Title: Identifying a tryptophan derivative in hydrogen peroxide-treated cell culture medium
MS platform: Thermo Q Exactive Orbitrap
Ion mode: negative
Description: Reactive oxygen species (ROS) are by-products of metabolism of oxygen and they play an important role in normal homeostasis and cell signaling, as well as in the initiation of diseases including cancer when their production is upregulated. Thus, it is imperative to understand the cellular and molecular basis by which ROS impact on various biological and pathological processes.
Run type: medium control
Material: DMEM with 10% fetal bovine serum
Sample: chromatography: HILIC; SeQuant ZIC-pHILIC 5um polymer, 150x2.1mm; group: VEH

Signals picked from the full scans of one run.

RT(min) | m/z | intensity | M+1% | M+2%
26.52 | 194.9517 | 4.3e4 | - | -
26.57 | 140.9772 | 3.2e4 | - | -
26.57 | 194.9393 | 2.1e4 | - | -
26.59 | 98.9658 | 2.7e4 | - | -
26.66 | 283.2646 | 2.2e4 | - | -
26.69 | 146.9651 | 2.0e5 | - | -
26.69 | 114.9355 | 8.3e4 | - | -
26.73 | 286.0473 | 5.0e4 | - | -
26.73 | 174.9541 | 3.5e4 | - | -
26.75 | 98.9657 | 3.1e4 | - | -
26.78 | 194.9518 | 4.4e4 | - | -
26.80 | 194.9393 | 2.6e4 | - | -
26.82 | 91.0390 | 1.7e5 | - | -
26.85 | 91.0051 | 2.7e4 | - | -
26.85 | 91.0290 | 2.2e4 | - | -
26.89 | 93.0179 | 7.0e4 | - | -
26.89 | 95.9846 | 2.2e4 | - | -
26.92 | 94.9962 | 4.5e4 | - | -
27.01 | 114.9356 | 7.6e4 | - | -
27.01 | 107.0353 | 6.4e4 | - | -
27.10 | 114.9354 | 7.6e4 | - | -
27.15 | 98.9657 | 3.1e4 | - | -
27.24 | 98.9657 | 2.9e4 | - | -
27.33 | 174.9542 | 3.6e4 | - | -
27.54 | 194.9393 | 2.3e4 | - | -
27.72 | 91.0390 | 1.8e5 | - | -
27.79 | 93.0179 | 6.4e4 | - | -
27.82 | 114.9352 | 7.1e4 | - | -
27.82 | 91.0056 | 2.3e4 | - | -
27.84 | 91.0389 | 1.8e5 | - | -
27.84 | 194.9393 | 2.5e4 | - | -
27.89 | 94.9967 | 4.1e4 | - | -
28.02 | 91.0389 | 1.8e5 | - | -
28.05 | 114.9357 | 6.6e4 | - | -
28.07 | 83.0240 | 7.3e4 | - | -
28.39 | 94.9967 | 3.8e4 | - | -
28.46 | 93.0179 | 6.3e4 | - | -
28.46 | 94.9632 | 4.0e4 | - | -
28.53 | 91.0051 | 2.7e4 | - | -
28.62 | 114.9356 | 6.2e4 | - | -
